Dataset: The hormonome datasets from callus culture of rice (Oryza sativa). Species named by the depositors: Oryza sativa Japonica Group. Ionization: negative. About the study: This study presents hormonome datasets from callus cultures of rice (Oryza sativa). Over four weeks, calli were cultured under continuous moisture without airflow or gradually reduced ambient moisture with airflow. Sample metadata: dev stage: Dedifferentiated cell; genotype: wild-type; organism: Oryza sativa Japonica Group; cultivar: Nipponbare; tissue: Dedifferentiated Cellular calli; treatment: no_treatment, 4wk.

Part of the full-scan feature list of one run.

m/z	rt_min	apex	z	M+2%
291.135	6.08	4.7e4	-	-
291.047	6.08	7.1e3	-	-
289.051	6.09	3.1e4	-	-
289.058	6.12	2.9e3	-	-
289.039	6.14	8.5e3	-	-
291.172	6.16	8.7e4	-	-
289.166	6.17	4.5e6	-	-
291.181	6.17	1.6e5	-	-
291.153	6.21	2.0e3	-	-
289.149	6.21	1.3e5	-	-
291.127	6.25	1.3e3	-	-
289.143	6.30	2.2e3	-	-
291.164	6.32	5.4e4	-	-
291.063	6.33	1.3e4	-	-
289.113	6.34	3.9e5	-	-
291.136	6.35	7.3e3	-	-
291.117	6.35	5.3e3	-	-
291.099	6.36	9.5e3	-	-
289.076	6.37	8.5e4	-	-
289.061	6.37	1.3e4	-	-
291.181	6.39	2.0e5	-	-
291.145	6.41	2.0e5	-	-
291.055	6.42	3.2e4	-	-
289.140	6.42	5.9e3	-	-
291.091	6.45	2.2e6	-	-
289.166	6.46	1.9e6	-	-
289.087	6.49	4.8e4	-	-
290.988	6.50	1.9e3	-	-
289.105	6.51	1.6e4	-	-
291.035	6.53	1.5e3	-	-
291.008	6.53	1.2e3	-	-
291.160	6.55	2.0e3	-	-
289.051	6.56	9.9e4	-	-
291.084	6.64	2.7e3	-	-
291.182	6.67	1.5e5	-	-
289.130	6.68	5.5e5	-	-
291.063	6.73	1.3e4	-	-
291.084	6.74	4.3e3	-	-
291.160	6.77	2.2e3	-	-
289.112	6.84	1.9e5	-	-
291.096	6.86	4.4e5	-	-
289.083	6.89	8.4e6	-	-
291.055	6.92	1.0e5	-	-
289.105	6.92	2.8e4	-	-
289.013	6.99	9.5e3	-	-
289.142	7.00	3.7e3	-	-
291.181	7.02	2.3e5	-	-
291.136	7.06	1.5e4	-	-
291.047	7.08	1.9e3	-	-
291.162	7.12	2.1e3	-	-
289.143	7.15	3.5e3	-	-
291.109	7.15	7.0e4	-	-
291.091	7.16	3.1e5	-	-
289.083	7.17	4.6e5	-	-
291.055	7.19	1.3e5	-	-
289.051	7.20	2.1e4	-	-
291.145	7.21	2.5e5	-	-
289.166	7.25	2.4e6	-	-
291.171	7.25	4.3e4	-	-
291.099	7.26	1.5e5	-	-
289.103	7.29	7.9e3	-	-
289.039	7.30	2.0e3	-	-
290.987	7.31	2.0e3	-	-
289.149	7.34	4.4e4	-	-
291.045	7.36	2.2e3	-	-
289.094	7.39	4.6e4	-	-
291.128	7.40	8.7e3	-	-
289.130	7.42	2.9e6	-	-
291.091	7.43	1.7e5	-	-
291.136	7.44	1.1e5	-	-
289.143	7.47	7.1e3	-	-
291.145	7.47	5.9e5	-	-
137.049	7.52	4.7e3	-	-
137.061	7.52	4.5e3	-	-
137.097	7.54	1.6e3	-	-
141.092	7.55	1.2e4	-	-
137.036	7.56	2.9e3	-	-
141.050	7.56	3.0e3	-	-
136.991	7.56	3.2e3	-	-
136.999	7.57	1.2e3	-	-
137.020	7.59	2.7e3	-	-
140.986	7.60	3.2e4	-	-
136.991	7.61	3.7e3	-	-
137.004	7.62	1.9e3	-	-
137.020	7.65	5.0e3	-	-
136.991	7.66	3.6e3	-	-
140.994	7.74	7.7e2	-	-
137.036	7.80	3.3e3	-	-
137.024	7.83	1.4e5	-	-
140.986	7.85	3.2e4	-	-
141.017	7.85	3.0e4	-	-
141.019	7.91	2.0e4	-	-
136.974	7.92	1.2e3	-	-
137.036	7.93	2.7e3	-	-
140.986	7.96	3.0e4	-	-
137.061	7.99	5.9e3	-	-
141.050	7.99	4.8e5	-	-
137.019	8.02	4.7e2	-	-
141.039	8.03	7.0e2	-	-
141.068	8.04	8.4e2	-	-
137.036	8.07	1.8e3	-	-
137.030	8.10	5.7e2	-	-
140.986	8.14	1.4e4	-	-
137.097	8.17	1.5e3	-	-
136.999	8.17	1.1e3	-	-
140.986	8.17	1.8e4	-	-
141.067	8.20	5.6e2	-	-
141.038	8.25	4.7e3	-	-
137.097	8.27	2.0e3	-	-
136.999	8.28	8.4e2	-	-
141.092	8.29	1.4e4	-	-
141.050	8.30	1.0e4	-	-
136.991	8.30	2.4e3	-	-
137.036	8.31	3.2e3	-	-
141.056	8.35	2.6e4	-	-
136.999	8.36	1.2e3	-	-
137.044	8.36	9.2e2	-	-
137.036	8.41	2.6e3	-	-
141.031	8.41	3.8e3	-	-
137.097	8.42	8.0e2	-	-
141.067	8.45	5.3e2	-	-
137.050	8.45	9.5e2	-	-
141.031	8.46	3.2e3	-	-
137.052	8.46	1.4e3	-	-
137.049	8.50	9.4e2	-	-
141.050	8.50	4.1e3	-	-
141.002	8.50	1.4e3	-	-
137.097	8.52	1.4e3	-	-
137.061	8.57	3.2e3	-	-
141.092	8.60	1.3e4	-	-
141.038	8.60	3.0e3	-	-
137.044	8.62	1.0e3	-	-
140.986	8.63	2.9e4	-	-
141.050	8.64	4.4e3	-	-
136.999	8.64	9.1e2	-	-
137.004	8.64	9.0e2	-	-
137.036	8.66	2.7e3	-	-
141.075	8.68	7.0e3	-	-
137.024	8.69	9.7e4	-	-
347.136	8.73	2.4e5	-	-
349.151	8.73	3.8e5	-	-
347.208	8.76	4.0e4	-	-
347.190	8.76	9.5e3	-	-
349.187	8.80	2.2e7	-	-
347.089	8.82	4.0e5	-	-
346.995	8.82	8.2e4	-	-
349.097	8.88	5.0e4	-	-
347.172	8.91	1.0e6	-	-
347.099	8.99	8.4e3	-	-
347.126	9.00	2.5e4	-	-
347.057	9.01	4.2e3	-	-
347.191	9.02	3.2e4	-	-
349.187	9.02	4.0e6	-	-
347.155	9.02	1.9e4	-	-
349.164	9.04	1.2e6	-	-
347.007	9.06	1.9e3	-	-
347.038	9.10	1.6e3	-	-
347.135	9.12	6.4e5	-	-
349.142	9.16	2.4e4	-	-
349.097	9.19	4.0e4	-	-
347.190	9.21	3.2e4	-	-
349.224	9.31	2.8e4	-	-
347.145	9.31	4.5e4	-	-
347.080	9.34	2.8e3	-	-
347.090	9.36	6.2e3	-	-
349.151	9.36	3.3e5	-	-
347.126	9.39	9.3e5	-	-
349.178	9.41	1.2e4	-	-
349.187	9.43	2.9e5	-	-
347.135	9.44	6.9e5	-	-
349.115	9.44	4.0e4	-	-
347.081	9.48	2.9e3	-	-
347.038	9.48	2.2e3	-	-
179.108	9.52	1.5e3	-	-
174.049	9.57	1.1e3	-	-
179.083	9.61	1.1e4	-	-
174.078	9.63	9.3e2	-	-
179.088	9.63	1.4e4	-	-
178.999	9.64	4.2e3	-	-
174.049	9.69	1.6e3	-	-
179.119	9.70	5.1e3	-	-
174.056	9.72	4.4e3	-	-
178.994	9.73	3.6e3	-	-
179.002	9.79	1.5e3	-	-
174.085	9.81	1.3e5	-	-
174.078	9.85	8.8e2	-	-
174.049	9.87	1.5e3	-	-
174.122	9.88	5.2e3	-	-
174.096	9.89	9.3e2	-	-
179.002	9.92	8.1e2	-	-
174.049	10.01	1.4e3	-	-
174.020	10.02	2.0e3	-	-
174.077	10.05	1.4e3	-	-
179.035	10.06	1.1e5	-	-
179.048	10.09	7.3e4	-	-
174.122	10.12	7.8e2	-	-
179.002	10.18	1.0e5	-	-
174.068	10.19	4.4e3	-	-
179.014	10.29	1.4e4	-	-
179.119	10.29	1.1e4	-	-
